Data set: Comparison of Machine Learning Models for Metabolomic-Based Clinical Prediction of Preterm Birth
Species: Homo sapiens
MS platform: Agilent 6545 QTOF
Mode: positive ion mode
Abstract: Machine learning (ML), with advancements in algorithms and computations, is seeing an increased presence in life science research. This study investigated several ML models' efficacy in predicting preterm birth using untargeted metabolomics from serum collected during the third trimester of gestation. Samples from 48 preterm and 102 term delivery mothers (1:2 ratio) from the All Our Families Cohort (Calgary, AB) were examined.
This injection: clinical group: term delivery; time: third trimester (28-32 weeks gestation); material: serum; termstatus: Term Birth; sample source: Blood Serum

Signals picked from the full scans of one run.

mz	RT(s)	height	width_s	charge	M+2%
157.097	60	4.5e2	4	-	-
148.060	60	3.6e2	5	-	-
234.066	60	3.3e2	5	-	-
194.556	60	8.5e2	6	-	-
104.071	60	5.1e2	8	-	-
204.159	60	4.7e2	5	-	-
247.078	60	4.3e2	3	-	-
123.116	60	3.9e2	2	-	-
198.113	60	3.4e2	3	-	-
232.117	60	2.9e2	2	-	-
156.036	61	1.1e3	11	-	-
219.084	61	6.7e2	6	-	-
93.055	61	5.3e2	12	-	-
248.080	61	3.5e2	3	-	-
197.103	61	3.1e2	2	-	-
172.096	61	7.9e2	7	-	-
123.092	61	5.6e2	10	-	-
186.149	62	4.6e2	9	-	-
213.123	62	3.1e2	3	-	-
230.063	62	3.6e2	5	-	-
140.032	63	7.6e2	7	-	-
260.029	63	5.1e2	8	-	-
134.081	63	3.3e2	9	-	-
170.039	63	4.5e2	7	-	-
101.035	63	4.3e2	4	-	-
194.118	63	3.6e2	6	-	-
202.060	65	4.1e2	9	-	-
226.934	65	4.0e2	5	-	-
223.049	65	1.1e3	9	-	-
100.076	65	5.6e2	11	-	-
157.047	65	3.5e2	4	-	-
202.108	65	6.7e2	5	-	-
133.927	65	6.7e2	9	-	-
137.045	65	6.3e2	5	-	-
166.978	65	5.1e2	9	-	-
184.949	65	4.5e2	10	-	-
224.936	66	5.4e2	6	-	-
149.046	66	9.2e2	4	-	-
172.956	66	9.0e2	9	-	-
174.953	66	4.1e2	6	-	-
172.040	66	3.3e2	6	-	-
146.081	66	7.8e2	5	-	-
81.010	66	7.2e2	7	-	-
133.032	66	5.9e2	6	-	-
182.951	67	9.8e2	10	-	-
120.014	67	6.1e2	6	-	-
139.979	67	5.5e2	8	-	-
104.040	67	1.0e3	7	-	-
85.498	67	9.1e2	8	-	-
286.044	67	6.6e2	6	-	-
169.990	67	3.4e2	5	-	-
127.072	67	2.9e2	3	-	-
73.084	67	2.9e2	4	-	-
146.973	67	2.6e2	3	-	-
112.991	68	9.1e2	8	-	-
172.977	68	6.6e2	6	-	-
239.019	68	2.9e2	4	-	-
98.984	68	7.7e2	14	-	-
56.999	68	3.1e2	4	-	-
111.968	69	3.2e2	6	-	-
137.019	69	7.0e2	7	-	-
136.048	69	5.6e2	4	-	-
198.989	69	4.5e2	4	-	-
132.988	69	4.3e2	3	-	-
89.940	69	3.2e2	5	-	-
157.083	70	1.1e3	7	-	-
163.018	70	4.7e2	5	-	-
213.110	70	4.2e2	4	-	-
69.993	70	3.9e2	3	-	-
91.505	70	3.5e2	4	-	-
228.978	70	3.0e2	3	-	-
244.994	71	5.2e2	4	-	-
87.924	71	4.6e2	6	-	-
160.958	71	3.7e2	4	-	-
142.961	71	3.5e2	3	-	-
107.008	71	3.0e2	4	-	-
146.092	71	6.8e2	3	-	-
161.030	71	4.3e2	11	-	-
178.010	71	5.1e2	6	-	-
186.956	72	7.3e2	5	-	-
96.960	72	4.4e2	4	-	-
199.119	72	3.8e2	2	-	-
90.091	72	3.4e2	3	-	-
230.063	72	3.4e2	2	-	-
219.084	72	7.4e2	6	-	-
313.080	72	5.7e2	8	-	-
186.112	72	4.3e2	4	-	-
111.020	72	3.2e2	5	-	-
172.040	72	6.3e2	5	-	-
196.042	72	5.5e2	4	-	-
299.029	73	1.1e3	4	-	-
124.508	73	1.1e3	6	-	-
123.116	73	7.4e2	3	-	-
145.022	73	6.3e2	5	-	-
328.222	73	6.2e2	4	-	-
138.091	73	6.0e2	4	-	-
297.014	73	5.9e2	3	-	-
84.044	73	5.3e2	3	-	-
235.998	73	5.2e2	4	-	-
315.001	73	5.2e2	4	-	-
113.034	73	4.9e2	3	-	-
115.050	73	4.6e2	2	-	-
185.985	73	4.6e2	7	-	-
204.159	73	4.5e2	3	-	-
212.999	73	4.2e2	2	-	-
391.076	73	3.7e2	1	-	-
198.113	73	1.1e3	3	-	-
95.049	73	1.1e3	3	-	-
344.133	73	9.7e2	3	-	-
176.030	73	9.5e2	7	-	-
200.164	73	9.0e2	4	-	-
94.018	73	8.0e2	4	-	-
110.975	73	7.9e2	5	-	-
176.091	73	7.9e2	3	-	-
152.032	73	7.7e2	3	-	-
159.064	73	7.4e2	4	-	-
104.053	73	6.9e2	3	-	-
268.960	73	6.4e2	3	-	-
209.089	73	6.4e2	6	-	-
154.085	73	6.0e2	5	-	-
149.011	73	6.0e2	4	-	-
318.079	73	5.9e2	3	-	-
302.120	73	5.8e2	4	-	-
185.165	73	5.5e2	3	-	-
252.987	73	5.3e2	5	-	-
205.068	73	5.1e2	3	-	-
130.526	73	4.8e2	5	-	-
116.106	73	4.7e2	4	-	-
212.127	73	4.3e2	3	-	-
170.091	73	4.2e2	1	-	-
128.071	73	4.2e2	4	-	-
333.046	73	4.2e2	5	-	-
260.043	73	4.0e2	2	-	-
114.530	73	3.8e2	4	-	-
128.081	73	3.6e2	2	-	-
203.139	73	1.1e3	5	-	-
215.015	73	9.9e2	5	-	-
124.076	73	9.4e2	3	-	-
186.074	73	8.7e2	5	-	-
143.032	73	8.2e2	6	-	-
293.243	73	7.9e2	3	-	-
152.070	73	7.8e2	4	-	-
184.096	73	7.6e2	3	-	-
138.052	73	7.6e2	4	-	-
269.087	73	7.6e2	3	-	-
149.080	73	7.4e2	4	-	-
233.033	73	7.3e2	5	-	-
284.100	73	6.6e2	3	-	-
365.140	73	6.6e2	6	-	-
240.084	73	6.5e2	7	-	-
98.059	73	6.4e2	4	-	-
125.071	73	6.2e2	3	-	-
204.064	73	6.1e2	2	-	-
103.995	73	6.1e2	3	-	-
215.140	73	6.0e2	3	-	-
240.999	73	5.7e2	5	-	-
233.982	73	5.6e2	3	-	-
196.096	73	5.1e2	4	-	-
190.053	73	5.1e2	3	-	-
303.030	73	5.1e2	3	-	-
172.169	73	5.0e2	4	-	-
307.186	73	4.9e2	2	-	-
226.068	73	4.8e2	6	-	-
210.111	73	4.7e2	3	-	-
96.044	73	4.6e2	3	-	-
232.117	73	4.6e2	2	-	-
199.112	73	4.4e2	2	-	-
160.133	73	4.3e2	3	-	-
144.077	73	4.3e2	3	-	-
160.107	73	4.1e2	3	-	-
131.089	73	4.1e2	2	-	-
170.118	73	4.0e2	2	-	-
85.510	73	4.0e2	5	-	-
152.107	73	3.7e2	2	-	-
213.037	73	3.6e2	2	-	-
226.046	73	3.5e2	3	-	-
287.651	73	3.5e2	2	-	-
225.159	73	3.3e2	2	-	-
146.117	73	3.3e2	1	-	-
258.133	73	3.2e2	2	-	-
237.004	73	2.7e2	5	-	-
170.012	74	1.1e3	6	-	-
144.113	74	1.1e3	4	-	-
146.082	74	1.1e3	3	-	-
247.078	74	9.2e2	6	-	-
180.101	74	8.9e2	4	-	-
217.103	74	8.5e2	6	-	-
153.040	74	6.4e2	3	-	-
191.020	74	6.4e2	3	-	-
100.076	74	5.6e2	7	-	-
204.124	74	5.0e2	3	-	-
260.112	74	4.7e2	2	-	-
184.058	74	4.6e2	4	-	-
110.059	74	4.3e2	2	-	-
260.080	74	4.0e2	2	-	-
89.070	74	4.0e2	3	-	-
225.123	74	3.8e2	2	-	-
91.018	74	3.3e2	3	-	-
232.026	74	3.1e2	3	-	-
244.124	74	3.0e2	1	-	-
229.975	74	2.9e2	2	-	-
219.017	74	1.1e3	4	-	-
168.063	74	1.0e3	6	-	-
246.206	74	1.0e3	3	-	-
305.120	74	6.0e2	6	-	-
275.110	74	5.9e2	7	-	-
216.054	74	5.3e2	3	-	-
117.054	74	5.1e2	4	-	-
139.050	74	4.6e2	4	-	-
234.169	74	4.0e2	4	-	-
200.091	74	4.0e2	3	-	-
273.094	74	3.5e2	5	-	-
290.088	74	3.1e2	4	-	-
320.157	74	1.0e3	6	-	-
176.066	74	8.3e2	4	-	-
201.073	74	7.4e2	8	-	-
215.089	74	5.3e2	8	-	-
224.127	74	4.9e2	3	-	-
227.011	74	4.1e2	4	-	-
242.101	74	4.0e2	4	-	-
411.182	74	3.0e2	3	-	-
247.016	74	2.8e2	4	-	-
232.087	75	3.5e2	5	-	-
203.089	75	1.1e3	6	-	-
233.099	75	9.9e2	6	-	-
122.096	75	4.4e2	5	-	-
314.121	75	4.1e2	3	-	-
198.148	75	3.7e2	9	-	-
243.083	75	5.8e2	7	-	-
289.020	76	3.2e2	5	-	-
199.058	76	1.0e3	8	-	-
188.001	76	7.4e2	12	-	-
100.112	77	4.5e2	13	-	-
196.973	77	3.3e2	4	-	-
293.147	77	3.6e2	4	-	-
163.047	77	3.4e2	2	-	-
112.530	79	4.4e2	16	-	-
249.027	79	2.9e2	2	-	-
203.053	80	3.2e2	6	-	-
85.498	81	3.6e2	10	-	-
67.996	81	3.4e2	3	-	-
235.048	82	4.1e2	3	-	-
105.935	82	3.6e2	26	-	-
101.001	82	3.1e2	2	-	-
111.968	82	3.1e2	7	-	-
137.019	82	5.2e2	42	-	-
86.060	83	4.3e2	5	-	-
98.060	83	3.1e2	3	-	-
115.961	83	4.1e2	25	-	-
286.044	83	2.8e2	3	-	-
175.060	84	5.6e2	11	-	-
237.035	84	3.8e2	6	-	-
191.972	85	9.0e2	21	-	-
235.000	85	4.2e2	7	-	-
116.013	85	3.5e2	4	-	-
244.994	86	7.9e2	10	-	-
140.951	87	3.2e2	6	-	-
88.509	88	5.5e2	16	-	-
193.975	88	4.6e2	10	-	-
136.931	88	3.1e2	2	-	-
155.082	88	1.1e3	6	-	-
97.969	88	1.0e3	90	-	-
156.966	88	3.1e2	5	-	-
99.986	88	3.1e2	4	-	-
139.963	88	4.7e2	71	-	-
213.110	89	4.2e2	9	-	-
128.071	89	5.3e2	7	-	-
185.079	90	9.4e2	10	-	-
198.989	90	4.9e2	38	-	-
178.010	90	3.7e2	13	-	-
159.964	90	3.1e2	3	-	-
88.932	91	1.2e3	73	-	-
172.097	91	7.6e2	8	-	-
89.940	92	3.3e2	13	-	-
142.961	93	5.0e2	50	-	-
198.052	93	3.6e2	5	-	-
134.118	93	3.3e2	7	-	-
111.968	93	2.8e2	2	-	-
202.180	93	5.1e2	6	-	-
235.048	93	5.0e2	8	-	-
107.966	94	4.3e2	35	-	-
140.951	94	3.2e2	8	-	-
112.955	94	4.5e2	45	-	-
168.063	95	6.6e2	7	-	-
149.019	95	5.6e2	4	-	-
87.924	95	4.5e2	99	-	-
99.986	96	3.5e2	7	-	-
67.996	97	4.0e2	25	-	-
101.001	97	3.6e2	19	-	-
116.070	97	1.1e3	4	-	-
156.966	98	3.1e2	1	-	-
111.968	99	2.6e2	4	-	-
223.105	100	3.8e2	12	-	-
214.918	101	3.3e2	8	-	-
81.937	101	2.6e2	1	-	-
155.068	102	6.3e2	5	-	-
140.951	102	3.1e2	3	-	-
196.094	103	4.4e2	5	-	-
124.991	103	6.4e2	5	-	-
259.078	103	3.2e2	3	-	-
189.007	104	7.1e2	4	-	-
169.058	104	5.8e2	5	-	-
210.074	104	3.2e2	2	-	-
231.084	104	6.9e2	8	-	-
143.067	105	6.9e2	6	-	-
69.994	105	4.7e2	38	-	-
246.103	105	4.4e2	9	-	-
69.495	105	4.4e2	59	-	-
152.069	107	4.5e2	5	-	-
187.057	107	3.8e2	4	-	-
115.960	108	3.9e2	108	-	-
90.008	109	1.1e3	77	-	-
178.010	109	3.2e2	6	-	-
116.016	110	4.7e2	3	-	-
119.090	110	3.2e2	5	-	-
171.019	111	1.1e3	4	-	-
247.071	111	8.3e2	6	-	-
189.006	111	3.1e2	3	-	-
105.935	111	2.9e2	2	-	-
204.123	112	3.3e2	4	-	-
91.007	112	2.5e2	3	-	-
100.076	113	5.1e2	14	-	-
90.091	113	4.1e2	11	-	-
99.986	113	2.9e2	5	-	-
231.017	113	2.7e2	3	-	-
156.966	113	2.5e2	3	-	-
139.033	113	3.6e2	2	-	-
119.090	113	2.4e2	2	-	-
113.523	114	6.3e2	3	-	-
140.951	114	3.1e2	7	-	-
215.090	114	2.2e2	3	-	-
147.003	115	1.1e3	4	-	-
159.964	115	2.9e2	2	-	-
189.013	116	6.0e2	4	-	-
183.063	116	4.1e2	4	-	-
67.996	116	3.6e2	9	-	-
101.001	117	3.4e2	17	-	-
269.054	117	2.5e2	3	-	-
244.994	117	3.5e2	2	-	-
215.089	118	3.3e2	7	-	-
199.058	119	7.8e2	6	-	-
144.048	119	5.8e2	5	-	-
198.989	121	3.3e2	2	-	-
130.966	121	5.2e2	117	-	-
140.951	122	2.8e2	2	-	-
189.043	124	8.0e2	5	-	-
137.019	124	3.1e2	9	-	-
227.052	124	3.6e2	3	-	-
305.085	125	3.6e2	8	-	-
244.994	125	2.7e2	3	-	-
269.053	126	2.6e2	3	-	-
191.079	126	9.8e2	5	-	-
959.963	126	2.8e2	2	-	-
159.963	126	2.3e2	3	-	-
112.956	127	4.2e2	41	-	-
90.976	127	6.4e2	133	-	-
101.001	127	3.7e2	4	-	-
156.965	128	2.4e2	3	-	-
132.053	129	2.7e2	3	-	-
139.036	130	2.9e2	5	-	-
98.518	131	4.0e2	3	-	-
157.047	131	9.5e2	5	-	-
155.001	131	6.9e2	4	-	-
88.952	131	2.7e2	8	-	-
159.964	131	2.5e2	4	-	-
136.931	132	2.9e2	3	-	-
145.035	132	6.8e2	169	-	-
943.988	133	4.4e2	128	-	-
101.001	134	4.1e2	9	-	-
198.989	136	2.9e2	3	-	-
275.109	136	2.8e2	3	-	-
130.086	136	3.6e2	4	-	-
112.990	136	3.1e2	4	-	-
139.094	137	5.2e2	8	-	-
105.935	137	2.8e2	3	-	-
220.935	137	2.5e2	4	-	-
142.961	138	3.4e2	14	-	-
959.961	138	3.3e2	8	-	-
194.935	139	3.0e2	5	-	-
156.965	139	2.5e2	3	-	-
229.104	139	3.1e2	4	-	-
164.032	140	4.5e2	6	-	-
110.008	141	6.5e2	87	-	-
185.079	141	4.7e2	16	-	-
101.001	141	3.4e2	2	-	-
195.082	142	6.6e2	14	-	-
173.030	142	3.2e2	7	-	-
194.935	142	2.6e2	2	-	-
225.123	142	2.7e2	3	-	-
243.083	143	4.8e2	7	-	-
323.156	143	3.0e2	2	-	-
130.007	143	2.7e2	3	-	-
159.964	143	2.6e2	3	-	-
209.092	143	1.0e3	5	-	-
234.133	143	6.7e2	8	-	-
214.918	143	5.0e2	224	-	-
227.186	143	4.6e2	6	-	-
104.008	144	7.6e2	126	-	-
201.073	144	3.6e2	4	-	-
244.994	144	3.3e2	3	-	-
